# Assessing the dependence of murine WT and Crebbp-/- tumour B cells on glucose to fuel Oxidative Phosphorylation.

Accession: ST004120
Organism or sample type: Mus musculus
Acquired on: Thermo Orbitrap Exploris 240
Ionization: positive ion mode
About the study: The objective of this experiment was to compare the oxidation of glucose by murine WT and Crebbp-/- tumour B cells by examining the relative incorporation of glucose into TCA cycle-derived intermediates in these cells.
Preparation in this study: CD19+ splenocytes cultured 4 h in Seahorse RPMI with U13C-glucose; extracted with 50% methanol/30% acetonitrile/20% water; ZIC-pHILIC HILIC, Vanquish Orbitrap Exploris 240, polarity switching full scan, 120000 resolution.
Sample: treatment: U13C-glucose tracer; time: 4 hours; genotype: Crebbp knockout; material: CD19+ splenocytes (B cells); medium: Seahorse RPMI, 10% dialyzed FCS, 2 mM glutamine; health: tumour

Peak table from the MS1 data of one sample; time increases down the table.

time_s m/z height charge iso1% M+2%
172 140.082 8.6e4 - - -
172 656.253 3.3e5 1 24 12
172 101.071 2.4e5 - - -
172 164.092 1.8e5 - - -
172 340.123 7.3e4 - - -
172 212.082 6.3e4 - - -
172 467.147 5.9e4 - - -
172 136.087 5.3e4 - - -
173 103.087 9.3e5 - - -
173 172.072 2.8e5 - - -
173 339.170 2.3e5 - - -
173 179.126 5.3e4 - - -
175 232.154 1.1e6 1 13 -
175 406.203 5.4e4 - - -
176 150.113 1.3e5 - - -
177 212.099 8.5e5 - - -
177 212.103 3.0e5 - - -
177 180.065 2.7e5 - - -
177 242.100 1.6e5 - - -
177 109.076 8.9e4 - - -
177 453.188 6.1e4 - - -
179 550.709 1.2e5 1 34 -
179 445.666 8.9e4 - - -
184 212.052 6.1e4 - - -
185 256.059 7.4e4 - - -
185 97.040 6.6e4 - - -
186 189.123 7.9e4 - - -
187 268.104 4.6e5 1 14 10
187 212.089 3.4e5 - - -
187 162.076 1.2e5 - - -
187 212.080 5.7e4 - - -
187 178.123 4.0e5 - - -
187 273.121 1.9e5 - - -
187 215.094 1.6e5 - - -
187 484.209 9.0e4 1 42 -
188 479.192 2.3e5 1 21 -
188 157.170 9.2e4 - - -
188 274.124 6.1e4 - - -
188 291.069 5.8e4 - - -
190 85.076 5.7e5 - - -
190 103.087 4.4e5 - - -
190 98.071 3.7e5 - - -
190 401.102 5.8e4 - - -
191 122.097 6.4e5 - - -
191 124.087 9.4e4 - - -
191 343.186 5.5e4 - - -
192 239.201 5.6e4 - - -
193 149.023 5.8e4 - - -
195 316.162 1.1e5 - - -
196 274.165 5.8e4 - - -
197 164.143 6.3e5 - - -
197 238.092 6.7e4 - - -
200 136.062 1.4e5 - - -
200 212.108 7.1e4 - - -
201 132.066 1.5e5 - - -
201 210.134 5.9e4 - - -
201 267.174 5.9e4 - - -
202 114.055 1.4e5 - - -
203 316.069 8.0e4 - - -
203 212.137 5.5e4 - - -
204 212.089 3.5e5 - - -
207 258.120 1.9e5 1 19 -
207 223.083 1.5e5 - - -
208 114.066 4.0e5 - - -
208 205.072 8.9e4 - - -
209 213.101 1.2e5 - - -
209 325.154 9.9e4 - - -
209 255.110 7.7e4 - - -
209 260.065 5.9e4 - - -
209 220.073 5.5e4 - - -
209 344.157 5.4e4 - - -
210 263.075 1.3e5 - - -
211 147.092 9.5e5 - - -
211 192.105 7.8e4 - - -
212 272.113 5.4e4 - - -
214 120.081 3.7e5 - - -
215 147.092 9.5e5 - - -
217 149.060 1.0e5 - - -
217 400.161 5.6e4 - - -
218 103.087 9.2e5 - - -
218 98.071 7.5e5 - - -
218 164.143 6.6e5 - - -
218 189.073 3.1e5 - - -
218 124.087 2.3e5 - - -
218 101.071 2.0e5 - - -
218 126.103 1.2e5 - - -
218 140.082 6.5e4 - - -
219 120.081 7.7e5 1 8 -
219 167.090 6.0e5 1 6 -
219 548.297 1.2e5 1 38 -
221 377.174 2.1e5 1 25 -
221 226.082 1.0e5 - - -
222 339.170 1.3e5 - - -
222 172.072 1.2e5 - - -
222 229.155 7.6e4 - - -
223 239.106 1.0e6 - - -
224 103.087 8.3e5 - - -
224 98.071 7.9e5 - - -
224 101.071 2.5e5 - - -
224 124.087 2.2e5 - - -
224 87.055 5.9e4 - - -
225 212.090 3.6e5 - - -
226 95.061 1.1e6 - - -
227 147.092 9.6e5 - - -
227 319.055 9.9e4 - - -
227 530.143 7.3e4 - - -
228 246.134 1.3e5 - - -
228 298.115 6.7e4 - - -
228 212.137 5.6e4 - - -
230 253.264 5.8e4 - - -
231 95.061 1.1e6 - - -
233 85.076 2.1e5 - - -
234 573.174 8.0e4 - - -
235 194.085 8.7e5 - - -
237 578.191 5.6e4 - - -
238 122.097 5.9e5 - - -
238 137.046 5.2e5 1 13 -
238 159.028 5.9e4 - - -
239 150.128 5.3e5 - - -
239 362.086 5.8e4 - - -
240 212.099 9.3e5 1 12 -
240 164.143 6.4e5 - - -
242 409.212 1.8e5 1 25 -
243 342.169 5.1e5 1 14 -
243 472.176 3.4e5 1 20 -
243 477.205 2.2e5 1 20 -
243 683.264 1.5e5 - - -
243 240.106 5.5e4 - - -
243 261.088 7.9e5 1 13 -
243 277.062 1.3e5 - - -
243 458.670 9.5e4 - - -
244 103.087 7.7e5 - - -
244 98.071 6.2e5 - - -
244 101.071 2.1e5 - - -
244 140.082 8.8e4 - - -
245 88.076 2.8e5 - - -
245 204.117 9.2e4 - - -
245 144.102 8.2e4 - - -
246 370.201 1.4e5 - - -
246 233.115 9.2e4 - - -
246 439.186 8.4e4 - - -
246 161.092 6.6e4 - - -
246 199.169 6.4e4 - - -
247 112.051 4.8e5 - - -
249 228.098 1.2e5 - - -
250 444.202 7.2e4 - - -
251 262.165 1.6e5 - - -
251 76.076 9.5e4 - - -
252 130.050 1.6e5 - - -
252 204.130 1.4e5 - - -
253 122.097 6.3e5 - - -
255 182.084 9.4e4 - - -
255 172.072 9.1e4 - - -
255 244.090 8.2e4 - - -
256 194.085 1.0e6 - - -
256 212.089 3.7e5 - - -
256 222.108 2.1e5 - - -
256 219.098 5.9e4 - - -
257 164.143 7.1e5 - - -
257 124.087 3.8e5 - - -
257 424.363 6.2e4 - - -
257 277.199 5.8e4 - - -
257 426.182 5.5e4 - - -
259 85.076 6.1e5 - - -
259 452.395 5.3e4 - - -
260 147.092 9.8e5 - - -
260 103.087 5.1e5 - - -
262 194.084 1.0e6 - - -
262 250.209 5.5e4 - - -
263 223.169 7.2e4 - - -
264 204.116 3.7e5 - - -
265 162.076 7.2e5 - - -
265 116.071 1.1e5 - - -
265 84.044 5.7e4 - - -
266 221.115 2.5e5 - - -
266 218.105 6.6e4 - - -
267 103.087 3.1e5 - - -
267 98.071 2.7e5 - - -
268 230.118 6.0e4 - - -
269 119.090 1.1e6 - - -
269 425.362 9.3e4 1 31 -
269 536.141 6.6e4 - - -
269 222.118 6.2e4 - - -
269 527.157 5.8e4 - - -
269 395.356 5.5e4 - - -
269 164.143 6.8e5 - - -
269 122.096 6.8e5 - - -
269 179.005 1.3e5 - - -
269 145.049 1.1e5 - - -
269 163.079 7.5e4 - - -
269 406.203 6.0e4 - - -
269 187.097 5.4e4 - - -
270 194.117 9.3e5 - - -
270 98.071 7.4e5 - - -
270 136.112 4.0e5 - - -
270 101.071 3.7e5 - - -
270 124.087 2.2e5 - - -
270 227.200 9.4e4 - - -
270 163.133 7.8e4 - - -
270 111.092 7.1e4 - - -
